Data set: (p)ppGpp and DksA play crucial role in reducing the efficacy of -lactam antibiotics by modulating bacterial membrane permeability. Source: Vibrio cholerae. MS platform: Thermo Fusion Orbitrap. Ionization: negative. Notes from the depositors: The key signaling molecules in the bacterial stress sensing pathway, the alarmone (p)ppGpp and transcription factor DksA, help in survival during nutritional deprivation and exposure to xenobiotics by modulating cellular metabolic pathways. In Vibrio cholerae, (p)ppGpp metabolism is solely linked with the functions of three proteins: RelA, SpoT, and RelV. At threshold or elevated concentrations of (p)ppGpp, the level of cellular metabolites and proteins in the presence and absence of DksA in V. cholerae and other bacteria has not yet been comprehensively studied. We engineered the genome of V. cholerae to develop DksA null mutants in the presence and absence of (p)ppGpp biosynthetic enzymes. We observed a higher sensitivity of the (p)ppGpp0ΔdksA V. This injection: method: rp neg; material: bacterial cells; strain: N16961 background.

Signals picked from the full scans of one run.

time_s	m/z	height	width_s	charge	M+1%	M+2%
583	481.0117	2.3e4	91	-	-	-
583	693.0366	2.2e4	36	-	-	-
583	599.0334	2.1e4	34	-	-	-
583	613.0123	2.0e4	70	-	-	-
583	471.0249	1.9e4	30	-	-	-
583	659.0146	1.9e4	43	-	-	-
583	588.9923	1.8e4	37	-	-	-
583	657.0179	1.8e4	53	-	-	-
583	661.0664	1.6e4	27	-	-	-
583	623.0320	1.6e4	21	-	-	-
583	460.9861	1.6e4	34	-	-	-
583	691.0210	1.6e4	36	-	-	-
583	675.0265	1.6e4	37	-	-	-
583	581.0425	1.6e4	21	-	-	-
583	682.9966	1.6e4	34	-	-	-
583	498.9837	1.5e4	64	-	-	-
583	663.0089	1.5e4	62	-	-	-
583	673.0304	1.4e4	27	-	-	-
583	608.9994	1.4e4	36	-	-	-
583	615.0264	1.4e4	29	-	-	-
583	643.0020	1.3e4	45	-	-	-
585	665.0416	3.6e4	32	-	-	-
585	552.9920	3.6e4	36	-	-	-
585	590.9888	3.5e4	36	-	-	-
585	457.0094	3.3e4	32	-	-	-
585	469.0093	3.3e4	34	-	-	-
585	563.0323	3.3e4	46	-	-	-
585	687.0077	3.2e4	32	-	-	-
585	632.9990	3.0e4	41	-	-	-
585	577.0114	2.9e4	50	-	-	-
585	475.0004	2.9e4	37	-	-	-
585	596.9983	2.9e4	41	-	-	-
585	593.0234	2.8e4	45	-	-	-
585	595.0021	2.7e4	50	-	-	-
585	430.9952	2.7e4	77	-	-	-
585	585.0176	2.6e4	39	-	-	-
585	665.0054	2.6e4	41	-	-	-
585	715.0389	2.5e4	37	-	-	-
585	558.9827	2.5e4	39	-	-	-
585	679.0570	2.5e4	30	-	-	-
585	609.0175	2.5e4	52	-	-	-
585	697.0115	2.4e4	39	-	-	-
585	478.9946	2.3e4	52	-	-	-
585	494.9886	2.3e4	39	-	-	-
585	591.0264	2.2e4	50	-	-	-
585	711.0275	2.1e4	36	-	-	-
585	643.0204	2.1e4	46	-	-	-
585	824.4679	2.0e4	41	-	-	-
585	625.0294	2.0e4	39	-	-	-
585	644.9993	2.0e4	41	-	-	-
585	657.0360	1.9e4	29	-	-	-
585	495.0271	1.9e4	73	-	-	-
585	571.0385	1.9e4	21	-	-	-
585	713.0235	1.9e4	37	-	-	-
585	523.0193	1.8e4	39	-	-	-
585	515.0311	1.8e4	32	-	-	-
585	603.0451	1.8e4	25	-	-	-
585	577.0476	1.8e4	46	-	-	-
585	555.0259	1.8e4	25	-	-	-
585	544.9860	1.7e4	34	-	-	-
585	729.0177	1.7e4	32	-	-	-
585	525.0353	1.7e4	45	-	-	-
585	474.9824	1.6e4	48	-	-	-
585	580.9869	1.5e4	45	-	-	-
585	605.0238	1.5e4	32	-	-	-
585	650.9903	1.5e4	41	-	-	-
585	672.9923	1.5e4	36	-	-	-
585	639.0075	1.4e4	39	-	-	-
585	729.0551	1.3e4	14	-	-	-
585	709.0120	1.2e4	27	-	-	-
586	631.0200	3.5e4	41	-	-	-
586	521.0048	3.3e4	52	-	-	-
586	514.9951	3.2e4	52	-	-	-
586	525.0163	3.1e4	36	-	-	-
586	506.9891	2.7e4	45	-	-	-
586	489.0156	2.6e4	36	-	-	-
586	507.0258	2.5e4	39	-	-	-
586	501.0160	2.4e4	36	-	-	-
586	539.0137	2.4e4	48	-	-	-
586	629.0047	2.4e4	45	-	-	-
586	543.0262	2.3e4	46	-	-	-
586	617.0239	2.2e4	46	-	-	-
586	575.0324	2.1e4	27	-	-	-
586	567.0267	2.0e4	48	-	-	-
586	639.0265	2.0e4	37	-	-	-
586	406.9762	1.9e4	36	-	-	-
586	496.9850	1.7e4	25	-	-	-
586	521.0229	1.7e4	39	-	-	-
586	526.9767	1.4e4	23	-	-	-
586	607.0385	1.3e4	20	-	-	-
586	611.0693	1.3e4	14	-	-	-
586	641.0601	1.3e4	11	-	-	-
586	557.0421	1.2e4	12	-	-	-
588	649.0107	3.2e4	37	-	-	-
588	531.0081	3.2e4	73	-	-	-
588	533.0221	3.1e4	34	-	-	-
588	559.0014	2.6e4	37	-	-	-
588	499.0025	2.6e4	89	-	-	-
588	677.0420	2.2e4	36	-	-	-
588	667.0208	1.9e4	46	-	-	-
588	659.0513	1.9e4	32	-	-	-
588	553.0287	1.8e4	27	-	-	-
588	539.0324	1.7e4	39	-	-	-
588	609.0541	1.5e4	23	-	-	-
588	618.9837	1.3e4	16	-	-	-
588	468.9730	1.2e4	21	-	-	-
590	511.0007	3.6e4	39	-	-	-
590	434.9872	3.3e4	37	-	-	-
590	466.9938	3.2e4	41	-	-	-
590	545.0048	2.8e4	59	-	-	-
590	536.9980	2.7e4	36	-	-	-
590	520.9857	2.7e4	41	-	-	-
590	526.9950	2.7e4	41	-	-	-
590	512.9983	2.7e4	59	-	-	-
590	757.4833	2.7e4	53	-	-	-
590	528.9917	2.5e4	39	-	-	-
590	602.9890	2.5e4	34	-	-	-
590	589.0296	2.4e4	39	-	-	-
590	681.0168	2.4e4	37	-	-	-
590	532.9860	2.3e4	46	-	-	-
590	568.9866	2.2e4	43	-	-	-
590	607.0204	2.1e4	52	-	-	-
590	593.0052	2.1e4	57	-	-	-
590	565.0282	2.0e4	34	-	-	-
590	719.0138	2.0e4	36	-	-	-
590	667.0015	2.0e4	36	-	-	-
590	620.9985	1.9e4	41	-	-	-
590	574.9958	1.8e4	45	-	-	-
590	462.9823	1.6e4	39	-	-	-
590	641.0235	1.6e4	37	-	-	-
590	527.0316	1.4e4	27	-	-	-
590	693.0172	1.4e4	34	-	-	-
590	840.4546	1.4e4	29	-	-	-
590	704.9989	1.3e4	36	-	-	-
590	727.0389	1.3e4	18	-	-	-
592	613.0293	3.5e4	41	-	-	-
592	249.1531	3.4e4	11	-	-	-
592	564.9919	3.3e4	41	-	-	-
592	410.9879	3.1e4	30	-	-	-
592	611.0138	2.7e4	41	-	-	-
592	603.0084	2.4e4	48	-	-	-
592	575.0146	2.4e4	52	-	-	-
592	557.0235	2.4e4	54	-	-	-
592	576.9923	2.2e4	32	-	-	-
592	545.0240	2.1e4	75	-	-	-
592	649.0301	1.8e4	43	-	-	-
592	573.0172	1.8e4	36	-	-	-
592	538.9766	1.4e4	20	-	-	-
592	546.9825	1.1e4	21	-	-	-
593	551.0131	3.5e4	36	-	-	-
593	378.9810	3.2e4	9	-	-	-
593	543.0074	3.0e4	45	-	-	-
593	504.9911	2.9e4	36	-	-	-
593	918.4709	2.8e4	41	-	-	-
593	519.0072	2.7e4	43	-	-	-
593	799.4865	2.7e4	43	-	-	-
593	509.0041	2.6e4	48	-	-	-
593	571.0019	2.6e4	45	-	-	-
593	560.9980	2.6e4	37	-	-	-
593	563.0147	2.6e4	73	-	-	-
593	855.4625	2.5e4	36	-	-	-
593	500.9795	2.4e4	32	-	-	-
593	492.9916	2.4e4	46	-	-	-
593	583.0190	2.4e4	34	-	-	-
593	627.0082	2.3e4	46	-	-	-
593	634.9951	2.3e4	36	-	-	-
593	422.9881	2.3e4	45	-	-	-
593	571.0195	2.3e4	39	-	-	-
593	448.9863	2.2e4	75	-	-	-
593	488.9796	2.2e4	39	-	-	-
593	516.9931	2.1e4	78	-	-	-
593	358.9749	2.0e4	11	-	-	-
593	625.0112	2.0e4	48	-	-	-
593	591.0088	1.9e4	55	-	-	-
593	556.9863	1.9e4	34	-	-	-
593	661.0110	1.9e4	43	-	-	-
593	612.9932	1.8e4	43	-	-	-
593	621.0359	1.8e4	34	-	-	-
593	699.0077	1.8e4	32	-	-	-
593	614.9892	1.7e4	37	-	-	-
593	653.0053	1.6e4	45	-	-	-
593	646.9958	1.5e4	32	-	-	-
593	585.0344	1.3e4	21	-	-	-
595	507.0065	3.0e4	32	-	-	-
595	484.9843	2.3e4	29	-	-	-
595	581.0053	2.2e4	73	-	-	-
595	733.0294	2.1e4	37	-	-	-
595	603.0253	1.9e4	32	-	-	-
595	570.9830	1.8e4	34	-	-	-
595	623.0142	1.7e4	34	-	-	-
595	653.0424	1.6e4	25	-	-	-
595	631.0396	1.3e4	21	-	-	-
597	548.9984	3.2e4	57	-	-	-
597	472.9843	2.4e4	41	-	-	-
599	542.9890	1.8e4	41	-	-	-
599	582.9831	1.6e4	27	-	-	-
599	452.9780	1.4e4	27	-	-	-
599	228.9906	1.3e4	20	-	-	-
599	689.0239	1.3e4	25	-	-	-
599	665.0230	1.2e4	16	-	-	-
599	679.0013	1.1e4	21	-	-	-
601	569.0036	2.8e4	37	-	-	-
601	557.0044	2.4e4	48	-	-	-
601	566.9888	1.8e4	30	-	-	-
601	621.0162	1.7e4	39	-	-	-
601	522.9820	1.5e4	23	-	-	-
601	510.9825	1.4e4	30	-	-	-
601	633.0172	1.3e4	36	-	-	-
601	651.0077	1.2e4	12	-	-	-
601	761.4584	1.2e4	59	-	-	-
602	524.9980	2.6e4	48	-	-	-
602	589.0105	2.5e4	43	-	-	-
602	751.0202	2.1e4	29	-	-	-
602	586.9945	2.0e4	34	-	-	-
602	641.0051	1.8e4	34	-	-	-
602	607.0011	1.8e4	36	-	-	-
602	598.9961	1.6e4	59	-	-	-
602	671.0330	1.6e4	27	-	-	-
602	440.9782	1.4e4	20	-	-	-
602	284.9969	1.3e4	34	-	-	-
602	707.0144	1.2e4	18	-	-	-
602	852.4904	1.2e4	14	-	-	-
604	428.9780	1.7e4	9	-	-	-
604	731.0137	1.7e4	25	-	-	-
604	778.5073	1.7e4	21	-	-	-
604	619.0008	1.7e4	23	-	-	-
604	844.4670	1.5e4	20	-	-	-
604	554.9888	1.4e4	34	-	-	-
604	655.0203	1.2e4	20	-	-	-
604	490.9752	1.1e4	12	-	-	-
604	306.9983	1.1e4	16	-	-	-
604	683.0134	9.9e3	12	-	-	-
604	247.0008	9.9e3	21	-	-	-
604	502.9753	9.3e3	14	-	-	-
606	601.0103	2.0e4	36	-	-	-
606	769.0109	1.5e4	27	-	-	-
608	187.9418	1.8e4	28	-	-	-
608	285.2073	1.8e4	9	-	-	-
608	711.0083	9.7e3	11	-	-	-
608	300.9920	9.7e3	41	-	-	-
609	269.2124	2.0e4	5	-	-	-
609	632.4303	2.0e4	16	-	-	-
609	307.1376	1.3e4	12	-	-	-
609	749.0039	9.5e3	14	-	-	-
611	677.4969	1.4e4	14	-	-	-
611	91.0138	1.2e4	18	-	-	-
617	401.1228	3.4e4	9	-	-	-
617	323.1068	2.0e4	9	-	-	-
618	286.9957	7.1e3	9	-	-	-
620	287.2231	2.4e4	5	-	-	-
620	351.2907	2.4e4	11	-	-	-
620	70.1168	1.4e4	9	-	-	-
620	297.0881	1.1e4	7	-	-	-
620	269.0015	5.6e3	7	-	-	-
622	269.2123	3.0e4	7	-	-	-
622	695.0145	8.2e3	32	-	-	-
622	145.0868	7.9e3	14	-	-	-
622	90.9950	5.9e3	12	-	-	-
622	127.0147	5.6e3	51	-	-	-
624	433.1279	2.4e4	16	-	-	-
624	382.1307	1.6e4	11	-	-	-
624	397.1387	8.2e3	7	-	-	-
624	287.0125	7.1e3	27	-	-	-
625	671.4661	2.6e4	67	-	-	-
625	355.1115	1.1e4	9	-	-	-
625	252.9907	7.9e3	48	-	-	-
625	427.1110	7.6e3	9	-	-	-
625	432.9919	6.7e3	44	-	-	-
625	719.0139	6.1e3	11	-	-	-
627	377.2730	1.3e4	35	-	-	-
627	91.0141	9.2e3	27	-	-	-
627	303.0073	9.1e3	104	-	-	-
627	218.9886	8.7e3	16	-	-	-
627	389.0052	7.6e3	53	-	-	-
627	517.0107	6.2e3	21	-	-	-
627	437.0037	5.8e3	23	-	-	-
627	665.0045	5.7e3	16	-	-	-
627	464.9983	5.5e3	18	-	-	-
627	242.9863	5.5e3	23	-	-	-
629	676.4929	3.2e4	41	-	-	-
629	183.0662	2.6e4	113	-	-	-
629	665.4404	2.5e4	28	1	37	-
629	248.9606	2.4e4	20	-	-	-
629	814.4938	1.6e4	21	1	36	-
629	437.0230	1.2e4	97	-	-	-
629	321.1531	1.1e4	21	-	-	-
629	789.4809	1.0e4	18	-	-	-
629	251.0926	1.0e4	42	-	-	-
629	758.4867	1.0e4	20	-	-	-
629	478.2944	8.5e3	11	-	-	-
629	316.9478	8.5e3	14	-	-	-
629	583.0386	6.8e3	18	-	-	-
629	302.9874	6.7e3	51	-	-	-
629	202.9937	6.6e3	32	-	-	-
629	493.0109	6.4e3	14	-	-	-
629	164.9272	6.0e3	18	-	-	-
629	533.0421	5.9e3	16	-	-	-
629	563.0325	5.7e3	14	-	-	-
629	447.0275	5.5e3	12	-	-	-
629	339.0080	5.0e3	16	-	-	-
629	342.9995	4.6e3	20	-	-	-
631	643.4347	2.1e4	25	1	37	-
631	415.0011	7.4e3	37	-	-	-
631	428.9977	5.9e3	37	-	-	-
631	547.0210	5.8e3	20	-	-	-
631	317.0232	5.6e3	18	-	-	-
631	388.9856	5.4e3	25	-	-	-
631	137.0355	5.3e3	21	-	-	-
631	633.0360	4.7e3	16	-	-	-
633	586.2378	3.4e4	7	-	-	-
633	901.5339	2.5e4	7	1	52	-
633	313.2384	2.4e4	7	-	-	-
633	508.2212	1.5e4	7	-	-	-
633	253.2174	1.1e4	9	-	-	-
633	535.2404	1.1e4	9	-	-	-
633	580.2205	9.5e3	11	-	-	-
633	420.9919	7.3e3	41	-	-	-
633	253.0106	6.6e3	99	-	-	-
633	397.0106	5.7e3	30	-	-	-
634	813.4902	3.1e4	27	-	-	-
634	702.4723	2.2e4	11	1	43	-
634	295.2281	1.4e4	11	-	-	-
634	672.4700	1.1e4	51	-	-	-
634	141.0556	1.1e4	65	-	-	-
634	825.4712	9.9e3	18	-	-	-
634	210.9999	7.5e3	102	-	-	-
634	146.9873	7.4e3	30	-	-	-
634	367.0199	7.0e3	41	-	-	-
634	775.5499	6.8e3	34	-	-	-
634	761.4981	6.7e3	21	-	-	-
634	361.0099	6.7e3	37	-	-	-
634	375.0064	6.4e3	12	-	-	-
634	301.0120	6.2e3	46	-	-	-
634	597.0179	6.2e3	81	-	-	-
636	691.5004	1.4e4	28	-	-	-
636	218.9884	1.0e4	16	-	-	-
636	90.9947	6.8e3	11	-	-	-
636	531.0264	5.7e3	16	-	-	-
636	224.9991	4.9e3	16	-	-	-
636	445.0113	4.8e3	11	-	-	-
638	311.2326	2.6e4	18	-	-	-
638	396.1465	1.7e4	12	-	-	-
638	267.0063	5.1e3	12	-	-	-
640	311.1019	3.2e4	16	-	-	-
640	369.1272	1.4e4	12	-	-	-
640	441.1270	1.0e4	12	-	-	-
640	153.8685	6.8e3	7	-	-	-
641	309.7127	3.3e4	14	-	-	-
641	312.6352	3.2e4	14	-	-	-
641	483.2633	3.2e4	7	-	-	-
641	309.7179	1.8e4	7	-	-	-
641	312.6299	1.8e4	7	-	-	-
641	77.9175	1.2e4	9	-	-	-
641	645.3275	1.2e4	9	-	-	-
641	549.2449	1.1e4	21	-	-	-
641	431.5577	6.4e3	9	-	-	-
641	315.1633	3.8e3	9	-	-	-
643	311.1051	3.5e4	11	-	-	-
643	311.2374	3.4e4	14	1	18	-
643	447.1436	3.1e4	14	1	22	-
643	183.0115	2.3e4	12	-	-	-
643	515.1311	5.2e3	7	-	-	-
645	648.4615	1.8e4	21	1	40	-
645	998.6538	1.7e4	11	1	59	-
645	311.0979	1.6e4	16	-	-	-
647	974.6534	2.7e4	11	1	49	-
647	321.2101	1.1e4	11	-	-	-
647	484.2761	9.0e3	7	-	-	-
647	543.2132	6.2e3	28	-	-	-
647	567.0075	5.6e3	18	-	-	-
647	383.3532	4.8e3	11	-	-	-
648	489.2141	3.5e4	9	-	-	-
648	674.4767	2.9e4	18	1	39	-
648	822.4523	9.2e3	12	-	-	-
648	613.0124	7.0e3	61	-	-	-
648	751.4879	6.5e3	27	-	-	-
648	579.0270	6.1e3	12	-	-	-
648	406.9958	5.1e3	21	-	-	-
648	493.0108	4.8e3	12	-	-	-
650	299.2595	2.4e4	9	-	-	-
650	289.0083	9.1e3	76	-	-	-
650	142.9924	5.8e3	14	-	-	-
650	497.0239	5.7e3	11	-	-	-
650	426.9823	4.7e3	30	-	-	-
650	483.0452	4.4e3	10	-	-	-
652	792.4349	7.2e3	26	-	-	-
652	314.9883	6.4e3	37	-	-	-
652	178.9937	4.9e3	25	-	-	-
652	550.9952	4.7e3	11	-	-	-
652	431.0322	4.7e3	12	-	-	-
652	399.0265	4.4e3	14	-	-	-
652	744.4359	4.3e3	9	-	-	-
654	341.2699	1.5e4	14	-	-	-
654	749.4734	1.3e4	12	-	-	-
654	798.4522	1.2e4	35	-	-	-
654	246.9812	7.9e3	48	-	-	-
654	389.2102	7.7e3	44	-	-	-
654	463.0217	7.5e3	19	-	-	-
654	583.0018	6.7e3	19	-	-	-
654	583.0388	6.6e3	56	-	-	-
